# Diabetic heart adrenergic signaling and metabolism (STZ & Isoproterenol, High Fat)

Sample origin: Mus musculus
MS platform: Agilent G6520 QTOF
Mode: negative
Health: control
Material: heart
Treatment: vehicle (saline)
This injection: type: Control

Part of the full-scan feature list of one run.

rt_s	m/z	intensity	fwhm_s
145	506.303	1.4e4	7
145	1121.630	1.3e4	6
145	566.309	1.3e4	5
145	538.327	1.3e4	6
145	976.533	9.0e3	6
145	1149.665	8.4e3	5
145	1004.563	6.5e3	6
145	457.215	6.2e3	8
145	297.229	5.7e3	6
145	990.547	5.4e3	6
145	295.213	5.0e3	6
146	554.322	4.1e5	6
146	582.352	3.0e5	7
146	480.288	6.4e4	8
146	435.232	2.4e4	8
146	568.337	1.1e4	6
146	1077.661	9.3e3	6
146	540.315	8.6e3	6
146	152.986	7.6e3	8
146	1049.621	6.8e3	5
146	608.362	5.3e3	6
147	556.304	1.2e5	7
147	584.337	7.5e4	8
147	409.217	5.3e4	8
147	508.318	4.5e4	8
147	437.247	4.2e4	9
147	494.303	1.4e4	8
147	932.564	1.1e4	7
147	463.262	1.0e4	9
147	522.334	8.8e3	8
147	464.270	7.1e3	6
147	904.534	7.0e3	8
147	596.362	6.2e3	7
148	560.307	2.5e4	11
148	134.038	9.0e3	8
148	1053.623	7.6e3	8
148	590.287	5.1e3	7
148	960.595	5.0e3	6
148	459.230	4.9e3	9
148	1025.594	4.7e3	8
148	946.577	4.6e3	7
151	111.012	2.9e4	13
157	498.908	8.9e3	6
165	489.256	5.0e3	7
167	279.024	3.3e4	29
167	243.048	2.3e4	28
167	193.059	5.9e3	41
169	582.212	2.5e4	12
170	546.237	5.5e3	12
171	1071.505	1.0e4	9
172	524.256	8.8e5	12
172	1049.524	3.9e4	9
172	327.216	3.1e4	11
173	473.262	7.8e3	8
173	528.282	5.8e3	9
173	207.057	5.2e3	87
174	421.207	3.9e5	7
175	500.256	9.8e4	12
175	462.278	4.0e4	13
175	1025.524	8.5e3	10
175	303.217	4.7e3	13
176	460.263	1.1e4	11
176	1003.541	6.3e3	10
177	1005.556	9.5e3	9
178	436.263	5.8e4	12
178	368.959	3.1e4	8
178	196.026	5.9e3	17
178	121.021	5.1e3	10
178	412.947	4.8e3	8
179	478.272	1.0e5	13
179	476.257	6.4e4	12
179	281.233	8.1e3	20
179	307.179	4.6e3	9
180	283.249	1.4e4	24
181	480.288	2.6e5	14
181	464.293	2.9e4	15
181	961.584	4.5e3	8
182	452.258	1.1e5	13
182	293.164	2.3e4	8
184	538.243	9.3e3	16
184	309.159	6.5e3	9
184	353.184	5.4e3	9
185	279.148	8.8e3	9
189	265.133	4.8e4	9
190	339.182	1.7e4	10
190	287.146	4.6e3	35
192	466.282	8.6e3	21
192	239.054	5.5e3	8
193	465.285	2.5e4	9
194	325.168	8.0e4	9
195	207.126	1.1e4	10
198	311.152	8.8e4	10
198	838.497	5.2e3	31
199	862.522	5.0e3	35
200	134.038	1.4e4	26
201	979.980	1.2e5	85
202	390.249	9.0e3	12
203	297.137	2.9e4	10
205	388.232	5.4e3	13
207	407.276	3.3e4	10
208	386.218	8.8e3	13
210	888.541	5.6e4	26
210	405.136	7.1e3	56
210	409.290	7.0e3	11
211	890.529	2.8e4	28
211	860.510	5.3e3	27
212	865.498	2.7e4	46
213	889.544	3.1e4	27
214	814.504	8.0e3	53
216	355.247	9.7e4	14
216	867.498	1.2e4	47
216	209.072	9.0e3	14
217	864.499	4.7e4	41
218	357.262	5.4e4	15
219	817.470	1.7e4	18
219	157.026	6.4e3	31
220	359.276	1.0e4	16
221	1156.751	2.0e4	15
221	285.240	7.0e3	15
221	409.218	4.5e3	15
222	327.217	4.9e6	16
223	255.207	7.6e3	8
224	331.247	5.7e5	16
224	507.274	3.9e4	15
224	363.192	3.5e4	18
224	365.197	1.8e4	18
224	1158.764	1.3e4	15
224	191.168	5.7e3	15
225	329.232	1.9e6	16
225	284.233	2.4e4	11
225	325.200	8.7e3	17
225	385.175	7.5e3	13
225	367.211	5.5e3	20
226	333.261	5.3e4	16
226	509.288	1.2e4	15
227	130.078	8.5e4	38
228	317.231	7.1e3	13
230	315.216	1.4e4	14
230	604.435	6.8e3	21
230	319.247	4.7e3	15
231	335.278	2.0e4	15
231	1132.752	8.3e3	18
232	303.218	2.0e6	15
232	305.233	7.6e5	15
232	483.275	1.4e4	15
233	307.248	2.7e5	15
233	259.228	5.2e3	15
234	301.202	1.9e5	16
234	341.198	4.6e3	23
236	309.264	8.0e5	16
236	339.191	8.1e3	17
237	295.249	4.7e4	16
237	293.233	1.1e4	15
238	363.206	5.8e3	11
239	377.217	7.1e3	17
240	769.474	2.8e4	17
240	323.279	1.3e4	17
241	281.234	5.5e6	17
241	1110.767	2.2e4	17
241	321.229	6.9e3	13
242	179.045	2.4e4	32
242	461.290	1.4e4	16
242	583.445	7.1e3	13
242	1086.766	6.5e3	19
242	361.219	5.2e3	12
243	1108.754	2.5e4	16
243	375.204	8.6e3	16
243	777.526	5.2e3	27
244	279.219	1.0e7	17
244	774.513	8.7e4	33
244	792.520	9.8e3	33
244	784.461	4.8e3	37
245	283.249	1.3e6	17
245	742.509	2.9e4	23
245	459.275	2.8e4	15
245	804.522	1.2e4	22
245	581.430	7.7e3	13
245	315.194	6.0e3	6
245	793.513	5.9e3	11
246	1084.755	1.2e4	17
246	750.513	5.3e3	21
247	337.294	1.1e5	17
247	269.234	9.1e4	15
247	267.219	6.9e4	13
247	215.020	5.3e4	70
247	297.262	3.4e4	13
247	1060.755	9.4e3	13
247	181.060	6.1e3	70
247	618.451	5.4e3	27
247	363.307	4.6e3	20
248	277.203	6.4e5	12
248	819.487	1.7e4	18
249	275.187	1.5e4	12
250	255.219	4.5e6	11
250	817.483	1.1e4	20
250	351.204	8.5e3	10
250	89.018	5.9e3	44
250	435.276	5.3e3	11
250	339.301	4.5e3	20
251	311.279	5.8e4	23
251	265.203	1.1e4	11
251	1176.193	1.1e4	11
251	172.980	9.5e3	8
252	253.204	8.6e5	11
253	343.211	2.9e4	15
253	217.018	1.9e4	67
253	321.028	1.7e4	8
253	816.501	8.8e3	30
254	251.188	1.6e5	10
254	241.204	1.2e5	10
254	295.214	2.7e4	11
254	293.197	1.4e4	21
254	345.225	8.6e3	20
255	249.172	2.3e4	12
255	239.188	1.2e4	12
256	271.101	4.8e3	11
257	296.120	1.2e4	31
257	113.016	7.7e3	68
257	247.157	6.4e3	12
258	351.310	1.1e4	18
259	555.249	1.0e4	15
260	227.189	2.4e5	12
260	319.212	3.7e4	14
262	225.173	6.7e4	13
262	405.137	9.8e3	160
263	237.173	2.7e4	13
263	59.009	4.5e3	58
264	367.088	2.2e4	53
264	509.266	2.2e4	18
264	511.281	8.6e3	21
264	366.091	5.9e3	56
265	116.064	4.9e5	37
265	325.294	1.0e4	24
265	317.197	8.7e3	17
265	188.975	6.5e3	9
267	310.110	1.7e4	17
268	223.158	4.5e4	15
268	267.184	1.5e4	12
270	213.174	1.2e4	16
271	507.251	2.1e4	20
276	299.242	6.3e3	19
277	130.054	5.1e4	76
278	365.325	3.1e4	27
278	483.253	2.6e4	20
278	243.183	6.4e3	17
281	295.213	2.1e4	20
282	297.229	1.6e4	22
282	241.170	1.3e4	18
283	199.158	2.3e4	16
286	188.010	9.7e3	87
287	239.152	1.6e4	16
288	197.143	1.2e4	17
289	164.061	3.8e4	27
290	135.022	1.1e5	27
291	339.311	2.1e4	29
291	203.071	1.3e4	23
291	152.034	5.7e3	98
293	364.214	7.0e3	61
296	293.163	1.6e4	19
296	769.476	5.1e3	34
297	267.147	6.1e3	22
298	284.101	4.9e3	70
299	125.010	1.1e4	39
299	282.070	4.6e3	35
301	283.099	3.7e4	68
302	88.034	5.2e4	76
303	791.512	5.1e3	81
304	215.153	6.6e3	18
306	978.944	5.2e3	11
308	840.505	5.3e4	84
309	299.073	5.6e3	69
310	148.034	8.8e3	34
311	842.512	2.6e4	128
311	213.137	7.7e3	22
312	935.591	5.7e4	59
312	841.508	2.7e4	84
312	171.128	8.0e3	20
314	790.509	8.9e3	82
316	472.158	1.2e4	54
317	112.044	9.1e3	72
319	864.544	7.9e4	63
319	937.597	1.1e4	62
327	269.065	6.5e3	40
327	353.326	4.9e3	36
329	1073.601	6.9e3	29
332	866.535	3.3e4	75
332	1072.598	1.1e4	29
332	305.033	6.0e3	43
333	267.060	3.4e5	40
334	291.153	1.3e4	38
334	420.106	1.2e4	34
335	114.048	9.6e3	47
336	173.107	6.7e3	21
337	157.113	2.1e4	19
337	867.534	1.5e4	84
337	535.132	5.3e3	30
337	836.513	4.5e3	75
338	303.035	1.6e4	42
340	557.113	4.6e3	31
343	890.558	6.5e3	60
344	428.159	1.5e4	36
346	786.477	5.3e4	45
346	325.016	1.1e4	44
347	221.069	8.8e3	19
349	464.135	4.7e3	32
350	179.045	1.5e4	71
351	59.009	5.3e3	85
354	187.122	6.3e3	21
359	220.106	5.7e3	57
363	146.072	1.9e4	60
364	848.549	1.0e4	49
365	824.507	5.9e3	48
366	196.063	5.1e3	56
375	850.549	9.1e3	66
379	817.539	1.4e4	62
379	826.518	5.7e3	77
383	745.473	4.2e4	41
388	792.505	1.9e4	69
388	852.543	4.9e3	70
389	377.068	2.0e4	123
389	794.502	8.3e3	65
390	816.535	2.8e4	61
393	818.522	2.3e4	71
393	770.483	1.1e4	61
393	367.340	7.2e3	53
394	793.507	9.7e3	68
394	379.069	8.4e3	122
395	771.486	1.2e4	61
397	845.548	4.6e3	71
401	844.532	7.9e3	95
406	820.520	5.6e3	84
415	982.956	1.6e4	25
421	643.262	7.3e3	36
422	145.077	9.9e3	19
426	209.995	1.4e4	18
427	180.055	2.7e4	49
432	619.263	9.5e4	25
436	599.294	5.0e4	22
443	149.977	1.1e4	15
444	182.002	7.3e4	16
447	597.277	5.8e3	23
449	595.264	1.8e4	24
457	572.458	2.4e4	52
457	881.486	8.3e3	34
467	175.032	9.2e3	263
469	536.482	9.4e3	62
473	821.505	5.5e3	44
475	131.062	8.6e3	15
475	870.532	6.2e3	50
476	868.532	1.2e4	51
479	869.535	7.2e3	49
483	894.560	1.2e4	51
486	242.163	4.5e4	15
489	892.574	1.7e4	61
489	181.955	8.4e3	19
490	857.488	8.6e3	47
493	564.974	5.8e3	17
495	883.502	1.2e4	42
498	286.964	5.2e3	32
503	748.493	3.1e4	69
506	747.490	6.9e4	70
508	959.571	5.5e3	60
513	1023.981	5.9e3	10
516	117.048	6.9e3	14
520	957.566	2.2e4	61
520	752.052	6.1e3	34
520	228.148	5.9e3	12
521	1124.087	1.4e4	26
522	501.028	2.6e4	36
522	374.020	1.7e4	36
522	251.006	1.5e4	37
522	878.059	6.1e3	31
523	874.064	8.8e4	31
523	1186.593	5.9e3	26
523	753.047	4.6e3	31
524	749.053	9.2e4	32
524	106.973	5.8e3	39
524	1061.582	4.6e3	26
525	123.999	3.0e6	38
525	249.009	1.5e5	37
525	499.031	1.3e5	36
525	624.042	4.4e4	33
526	876.061	3.3e4	31
526	875.066	2.1e4	31
526	999.075	1.5e4	29
526	1044.986	9.3e3	36
526	1125.087	8.9e3	26
527	79.951	6.6e3	35
528	126.999	5.1e3	35
529	1198.584	5.4e3	30
530	897.047	7.4e3	40
531	1146.068	8.2e3	36
533	898.042	1.1e4	40
534	896.045	2.9e4	40
534	958.569	1.3e4	58
534	1021.056	1.3e4	38
536	771.034	4.5e4	44
536	646.023	1.4e4	45
537	190.043	1.0e4	12
538	396.001	1.0e4	49
